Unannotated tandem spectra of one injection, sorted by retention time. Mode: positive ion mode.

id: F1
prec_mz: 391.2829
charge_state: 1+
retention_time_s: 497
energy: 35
mzs: [149.1128, 150.0669, 167.0613, 168.0243, 261.2496, 278.8505, 280.1010, 327.2726, 348.9713]
intensities: [1.000, 0.448, 0.144, 0.508, 0.118, 0.278, 0.357, 0.500, 0.034]

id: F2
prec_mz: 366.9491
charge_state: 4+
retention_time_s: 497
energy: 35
mzs: [305.8495, 313.7578, 322.1207, 358.2093, 417.1512, 423.3106, 429.1371, 429.8401, 435.3152]
intensities: [0.048, 0.036, 0.042, 0.083, 0.062, 0.085, 0.531, 0.037, 1.000]

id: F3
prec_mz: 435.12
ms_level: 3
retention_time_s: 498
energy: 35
mzs: [181.6028, 230.7781, 312.0374, 314.2899, 332.2374, 332.9067, 345.4236, 371.3865, 380.9882, 381.6698, 389.1357, 395.4544, 407.1068, 407.7295, 417.1401, 423.0227, 429.1970]
intensities: [0.044, 0.067, 0.216, 0.040, 0.090, 0.047, 0.033, 0.058, 0.447, 0.066, 0.083, 0.048, 0.133, 0.091, 0.946, 1.000, 0.066]

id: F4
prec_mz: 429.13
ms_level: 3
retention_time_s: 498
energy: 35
mzs: [284.2001, 311.9953, 314.2900, 323.3339, 332.4376, 346.4387, 366.2293, 380.4233, 381.2796, 393.1927, 396.8557, 399.3647, 407.2085, 411.1210, 417.1225, 418.0634, 418.9145]
intensities: [0.041, 0.059, 0.071, 0.057, 0.033, 0.033, 0.049, 0.284, 0.164, 0.195, 0.060, 0.035, 0.884, 0.188, 1.000, 0.067, 0.042]

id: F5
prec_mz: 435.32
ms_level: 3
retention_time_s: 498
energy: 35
mzs: [290.5410, 299.2570, 311.8434, 314.2681, 323.1533, 380.5255, 381.3622, 389.1901, 393.1315, 395.7749, 398.9739, 406.9502, 407.5930, 411.1255, 417.0434, 417.7304, 419.4470, 423.2251]
intensities: [0.038, 0.040, 0.153, 0.083, 0.046, 0.104, 0.212, 0.066, 0.053, 0.037, 0.031, 0.112, 0.081, 0.102, 0.504, 0.116, 0.062, 1.000]

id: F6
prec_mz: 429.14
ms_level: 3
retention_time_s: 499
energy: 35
mzs: [312.2053, 323.5482, 332.4018, 381.2387, 389.2858, 393.3617, 397.1076, 405.0253, 407.1363, 411.4743, 417.2509, 423.0235]
intensities: [0.065, 0.081, 0.063, 0.264, 0.100, 0.104, 0.037, 0.086, 0.161, 0.072, 1.000, 0.041]

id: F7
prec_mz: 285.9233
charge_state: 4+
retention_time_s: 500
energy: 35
mzs: [234.8381, 238.0956, 251.1901, 252.1457, 254.0413, 260.2261, 270.2343, 275.0692, 277.2553, 296.5835, 311.7649, 326.4912, 332.3328, 338.4600, 375.5528, 380.3996, 382.3734, 412.3229]
intensities: [0.273, 0.132, 0.525, 0.111, 0.338, 0.159, 0.290, 0.234, 1.000, 0.109, 0.455, 0.635, 0.214, 0.362, 0.118, 0.195, 0.125, 0.126]

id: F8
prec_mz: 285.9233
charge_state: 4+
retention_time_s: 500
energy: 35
mzs: [146.9427, 234.5454, 243.8671, 251.2548, 254.0584, 260.3159, 270.3243, 274.8305, 277.3210, 291.2311, 311.8209, 312.7950, 326.4783, 332.3774, 338.4413, 380.3426, 382.3863, 458.3764]
intensities: [0.096, 0.323, 0.148, 0.502, 0.347, 0.199, 0.111, 0.215, 1.000, 0.118, 0.632, 0.111, 0.611, 0.293, 0.575, 0.121, 0.142, 0.079]

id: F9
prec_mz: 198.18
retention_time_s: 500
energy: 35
mzs: [68.9008, 70.9111, 71.9087, 78.9220, 81.0244, 85.9016, 94.8971, 96.8941, 99.9869, 107.0222, 121.0201, 124.9406, 135.0913, 138.9992, 156.1882, 156.9964, 169.9305, 179.9964]
intensities: [0.141, 0.084, 0.106, 0.161, 0.174, 0.156, 0.227, 0.651, 0.094, 0.416, 0.359, 0.276, 0.153, 0.146, 0.460, 0.370, 0.175, 1.000]

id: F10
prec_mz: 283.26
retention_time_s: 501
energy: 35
mzs: [97.0960, 122.9180, 129.1641, 132.8422, 135.1213, 149.1411, 195.1463, 237.1748, 247.1550, 257.7659, 259.3169, 265.1116, 265.8072]
intensities: [0.131, 0.083, 0.091, 0.063, 0.044, 0.121, 0.033, 0.043, 0.128, 1.000, 0.117, 0.773, 0.438]

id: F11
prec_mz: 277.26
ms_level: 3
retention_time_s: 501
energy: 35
mzs: [109.9658, 184.1962, 194.2918, 231.1462, 234.6922, 251.4361, 254.2536, 260.8097, 270.4233]
intensities: [0.033, 0.055, 0.074, 0.058, 0.292, 0.097, 0.079, 0.242, 1.000]

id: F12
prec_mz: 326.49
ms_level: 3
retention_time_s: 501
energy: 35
mzs: [132.5199, 229.7859, 231.1392, 251.3874, 254.2046, 298.7199, 308.8065, 321.4066]
intensities: [0.307, 0.512, 1.000, 1.000, 0.379, 0.480, 0.319, 0.335]

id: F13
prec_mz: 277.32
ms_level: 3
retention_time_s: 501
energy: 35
mzs: [211.4495, 251.4042, 260.1846, 266.1846, 270.3919]
intensities: [0.034, 0.057, 0.070, 0.041, 1.000]

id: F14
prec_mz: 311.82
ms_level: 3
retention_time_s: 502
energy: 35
mzs: [129.7946, 146.8724, 183.2292, 211.2877, 246.9501, 248.3123, 249.2082, 284.7568, 294.4081, 303.3924]
intensities: [0.122, 0.056, 0.219, 0.476, 0.266, 0.152, 0.088, 0.199, 0.244, 1.000]

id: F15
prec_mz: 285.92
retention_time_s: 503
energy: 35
mzs: [147.0298, 173.8098, 183.1440, 208.1699, 231.2062, 242.9992, 243.9482, 251.1696, 251.7946, 254.0620, 255.1690, 266.2764, 267.3224, 270.2603, 277.2529, 277.8584]
intensities: [0.120, 0.043, 0.044, 0.044, 0.083, 0.034, 0.030, 0.580, 0.191, 0.506, 0.034, 0.049, 0.039, 0.136, 1.000, 0.041]

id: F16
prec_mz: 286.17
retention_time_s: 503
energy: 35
mzs: [109.9391, 129.0098, 147.0881, 173.8285, 231.0923, 238.3029, 254.0911, 260.1983, 260.8197, 271.2169, 274.7894, 277.3359]
intensities: [0.044, 0.033, 0.043, 0.065, 0.076, 0.036, 0.683, 0.076, 0.047, 0.118, 0.224, 1.000]

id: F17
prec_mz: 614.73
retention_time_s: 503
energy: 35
mzs: [362.7661, 548.7748, 568.3628, 570.0734, 578.1283, 578.8000, 601.2041]
intensities: [0.065, 0.309, 0.098, 1.000, 0.105, 0.175, 0.358]

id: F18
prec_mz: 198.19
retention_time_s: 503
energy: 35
mzs: [72.0941, 81.0263, 82.9817, 84.0127, 95.0533, 96.9901, 99.9975, 106.9841, 110.9666, 123.0513, 127.9565, 134.9548, 139.0544, 140.1269, 151.1656, 156.9294, 163.0594, 179.9572]
intensities: [0.133, 0.364, 0.447, 0.143, 0.269, 0.749, 0.316, 0.211, 0.342, 0.312, 0.344, 0.443, 0.182, 0.250, 0.205, 0.272, 0.535, 1.000]

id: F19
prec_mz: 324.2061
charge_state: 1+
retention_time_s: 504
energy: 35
mzs: [268.1479, 269.0998, 307.1837]
intensities: [0.176, 1.000, 0.045]

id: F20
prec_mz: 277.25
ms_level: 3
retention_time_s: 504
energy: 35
mzs: [251.2533, 252.5502, 265.9056, 270.3438]
intensities: [0.064, 0.035, 0.110, 1.000]

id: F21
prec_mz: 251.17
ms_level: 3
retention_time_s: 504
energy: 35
mzs: [154.4720, 221.8679, 231.2344, 232.3505, 242.9178]
intensities: [0.043, 0.042, 1.000, 0.187, 0.069]

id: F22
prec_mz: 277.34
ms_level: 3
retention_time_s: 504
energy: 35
mzs: [234.5545, 251.7714, 254.1929, 266.6329, 270.2585, 271.0045]
intensities: [0.054, 0.040, 0.074, 0.076, 1.000, 0.059]

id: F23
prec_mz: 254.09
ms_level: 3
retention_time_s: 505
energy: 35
mzs: [194.0618, 195.1516, 211.8919, 230.1897, 237.0708, 239.0098, 248.2423]
intensities: [0.644, 1.000, 0.071, 0.190, 0.391, 0.096, 0.761]

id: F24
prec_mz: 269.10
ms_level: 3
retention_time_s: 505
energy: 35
mzs: [212.0018, 213.1223, 253.0103]
intensities: [0.271, 1.000, 0.120]

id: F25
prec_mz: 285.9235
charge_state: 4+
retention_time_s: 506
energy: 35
mzs: [230.9922, 234.5899, 243.8593, 251.4178, 254.1389, 260.2785, 270.3742, 275.1119, 277.3680, 291.0464, 303.2048, 311.8655, 326.3524, 327.0995, 332.4596, 338.3820, 380.4464, 382.3372]
intensities: [0.096, 0.130, 0.068, 0.410, 0.433, 0.125, 0.104, 0.066, 1.000, 0.066, 0.065, 0.611, 0.385, 0.107, 0.396, 0.513, 0.198, 0.236]

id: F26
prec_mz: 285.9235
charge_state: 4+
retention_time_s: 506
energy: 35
mzs: [231.1882, 234.5989, 251.3632, 253.9861, 260.3194, 270.3327, 274.9485, 277.4711, 311.8581, 326.4229, 332.5298, 338.3560, 339.1287, 369.4875, 375.5688, 380.3618, 382.2741, 412.3377]
intensities: [0.136, 0.224, 0.551, 0.416, 0.227, 0.135, 0.207, 1.000, 0.571, 0.695, 0.265, 0.359, 0.123, 0.140, 0.117, 0.099, 0.135, 0.156]

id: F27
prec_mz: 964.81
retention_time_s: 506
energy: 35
mzs: [863.1332]
intensities: [1.000]

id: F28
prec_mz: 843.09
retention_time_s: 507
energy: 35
mzs: [433.7504, 701.6658, 772.9075]
intensities: [1.000, 0.889, 0.613]

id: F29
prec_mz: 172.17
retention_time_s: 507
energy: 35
mzs: [59.9368, 98.1248, 125.9645, 130.8826, 154.0838, 157.0052]
intensities: [0.162, 0.062, 0.167, 1.000, 0.146, 0.161]

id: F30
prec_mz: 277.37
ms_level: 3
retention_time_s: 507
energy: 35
mzs: [164.5133, 234.8781, 246.4371, 251.3517, 266.4458, 270.4161, 271.1253]
intensities: [0.061, 0.141, 0.061, 0.109, 0.112, 1.000, 0.063]

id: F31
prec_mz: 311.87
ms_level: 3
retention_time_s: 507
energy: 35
mzs: [130.2101, 163.4511, 211.1577, 303.8365]
intensities: [1.000, 0.778, 0.307, 0.601]

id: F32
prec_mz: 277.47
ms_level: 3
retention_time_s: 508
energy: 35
mzs: [234.5692, 251.2799, 260.2571, 265.8401, 270.3074]
intensities: [0.095, 0.233, 0.053, 0.071, 1.000]

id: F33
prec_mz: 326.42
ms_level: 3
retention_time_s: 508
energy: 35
mzs: [162.0457, 186.1673, 229.9275, 231.0618, 251.2545, 254.2798, 271.2803, 298.3669]
intensities: [0.242, 0.148, 0.581, 0.351, 0.812, 0.197, 0.068, 1.000]

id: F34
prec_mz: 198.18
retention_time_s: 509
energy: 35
mzs: [78.8707, 82.9163, 93.0014, 98.8681, 107.1468, 111.1250, 121.0071, 123.0578, 125.1045, 127.9550, 141.9238, 151.1158, 156.9219, 163.0981, 170.2027, 178.0919, 180.0873, 180.8992]
intensities: [0.082, 0.262, 0.318, 0.157, 0.200, 0.147, 0.216, 0.124, 0.148, 0.194, 0.079, 0.223, 1.000, 0.290, 0.134, 0.314, 0.624, 0.130]

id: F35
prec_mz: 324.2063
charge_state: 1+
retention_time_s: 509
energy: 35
mzs: [212.1170, 213.0233, 268.1826, 269.1443]
intensities: [0.048, 0.074, 0.179, 1.000]

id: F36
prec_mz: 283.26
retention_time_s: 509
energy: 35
mzs: [134.8338, 149.0849, 225.0259, 242.0412, 247.1612, 265.2986]
intensities: [0.107, 0.061, 0.031, 0.314, 0.128, 1.000]

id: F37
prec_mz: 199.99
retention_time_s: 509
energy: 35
mzs: [83.9583, 100.1400, 159.0061, 182.0877]
intensities: [0.062, 0.083, 1.000, 0.070]

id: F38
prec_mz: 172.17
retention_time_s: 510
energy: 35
mzs: [130.8941, 142.0599, 144.0867, 151.0216, 154.1753]
intensities: [1.000, 0.164, 0.041, 0.051, 0.267]

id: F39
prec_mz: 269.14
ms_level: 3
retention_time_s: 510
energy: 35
mzs: [212.0665, 213.1626, 253.0791]
intensities: [0.433, 1.000, 0.090]

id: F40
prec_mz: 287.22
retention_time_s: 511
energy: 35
mzs: [124.1606, 128.9093, 165.0099, 199.0387, 210.9109, 221.0952, 225.0463, 230.2082, 235.0360, 246.0901, 248.2863, 251.2496, 251.9092, 260.8213, 268.9201, 270.0072, 271.2012, 281.1252]
intensities: [0.141, 0.141, 0.186, 0.372, 0.182, 0.130, 0.442, 0.969, 0.348, 0.207, 0.983, 0.733, 1.000, 0.199, 0.608, 0.152, 0.571, 0.362]

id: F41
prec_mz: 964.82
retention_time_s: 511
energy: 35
mzs: [635.7050, 661.7410, 746.5496]
intensities: [0.957, 0.469, 1.000]

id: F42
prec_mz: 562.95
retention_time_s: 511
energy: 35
mzs: [222.2061, 445.4120, 476.6099]
intensities: [0.743, 1.000, 0.635]

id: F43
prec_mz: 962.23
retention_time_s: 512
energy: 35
mzs: [361.9775, 649.8175, 746.5225]
intensities: [0.414, 1.000, 0.977]

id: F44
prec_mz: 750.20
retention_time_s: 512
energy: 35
mzs: [413.7572]
intensities: [1.000]

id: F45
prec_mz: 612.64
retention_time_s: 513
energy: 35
mzs: [448.2596, 470.1855, 566.5693, 574.5272]
intensities: [1.000, 0.333, 0.391, 0.187]

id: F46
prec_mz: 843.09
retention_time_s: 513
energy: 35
mzs: [825.2740]
intensities: [1.000]

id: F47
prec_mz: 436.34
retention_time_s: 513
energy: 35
mzs: [198.8615, 311.8259, 312.6761, 391.0595, 417.8148]
intensities: [0.030, 0.196, 0.062, 1.000, 0.145]

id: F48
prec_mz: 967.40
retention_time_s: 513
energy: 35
mzs: [950.8461]
intensities: [1.000]

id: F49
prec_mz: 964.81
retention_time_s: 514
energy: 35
mzs: [854.6522, 866.5304, 884.7042, 950.3923]
intensities: [1.000, 0.976, 0.310, 0.826]

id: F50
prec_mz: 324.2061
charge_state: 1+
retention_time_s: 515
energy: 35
mzs: [212.1248, 268.1825]
intensities: [0.032, 1.000]

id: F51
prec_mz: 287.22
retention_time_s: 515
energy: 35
mzs: [129.9350, 146.9315, 163.0013, 217.1507, 222.9148, 224.9604, 231.1371, 232.2928, 242.7598, 246.0927, 252.2953, 254.7191, 256.2385, 261.0840, 269.0200, 271.1313, 277.7876, 280.6987]
intensities: [0.168, 0.274, 0.153, 0.215, 0.461, 0.567, 0.311, 0.420, 0.189, 0.185, 0.244, 0.849, 0.212, 0.408, 0.737, 0.219, 1.000, 0.447]

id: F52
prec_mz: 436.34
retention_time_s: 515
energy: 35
mzs: [149.1211, 278.8454, 323.8135, 390.0203, 391.1466, 405.1154]
intensities: [0.090, 0.212, 0.341, 0.075, 1.000, 0.269]

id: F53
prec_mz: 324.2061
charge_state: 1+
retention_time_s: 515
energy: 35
mzs: [268.1677, 269.1844, 307.2118]
intensities: [0.248, 1.000, 0.038]

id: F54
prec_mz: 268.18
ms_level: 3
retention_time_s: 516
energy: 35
mzs: [212.1000, 252.2363]
intensities: [1.000, 0.061]

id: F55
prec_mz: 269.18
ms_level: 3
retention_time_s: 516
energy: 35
mzs: [212.1860, 213.1939, 253.2240]
intensities: [0.124, 1.000, 0.109]

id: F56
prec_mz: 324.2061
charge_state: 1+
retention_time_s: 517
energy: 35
mzs: [268.2087]
intensities: [1.000]

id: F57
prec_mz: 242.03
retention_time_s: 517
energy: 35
mzs: [126.7202, 200.8360, 212.1846, 223.3047]
intensities: [0.085, 1.000, 0.090, 0.076]

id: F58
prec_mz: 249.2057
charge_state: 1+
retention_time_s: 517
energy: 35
mzs: [114.8834, 116.8992, 173.0071, 174.9708, 203.0207, 231.0076]
intensities: [0.337, 0.067, 1.000, 0.062, 0.032, 0.140]

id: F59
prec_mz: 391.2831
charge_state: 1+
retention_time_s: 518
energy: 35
mzs: [149.0810, 149.9467, 155.9709, 166.8866, 167.9548, 260.3060, 279.1558, 279.9768, 333.1661, 346.0898, 350.3179, 351.0712, 370.1633, 374.7888]
intensities: [1.000, 0.623, 0.127, 0.082, 0.350, 0.170, 0.140, 0.629, 0.188, 0.084, 0.681, 0.406, 0.351, 0.306]

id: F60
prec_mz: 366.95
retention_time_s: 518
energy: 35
mzs: [126.8300, 144.8512, 162.9534, 185.9384, 186.8140, 225.1861, 286.0711, 293.2666, 313.0660, 320.9397, 322.0797, 325.6796, 333.3992, 335.1196, 348.1396, 349.1109, 358.0055]
intensities: [0.085, 0.057, 0.035, 0.102, 0.043, 0.065, 0.109, 0.082, 0.450, 0.274, 0.450, 0.318, 0.347, 0.128, 0.153, 0.118, 1.000]

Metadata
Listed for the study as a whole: food metagenome, blank sample
Mass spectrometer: LTQ-FT (Thermo Fisher Scientific)
Sample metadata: organism: food metagenome; food: Yogurt
Project: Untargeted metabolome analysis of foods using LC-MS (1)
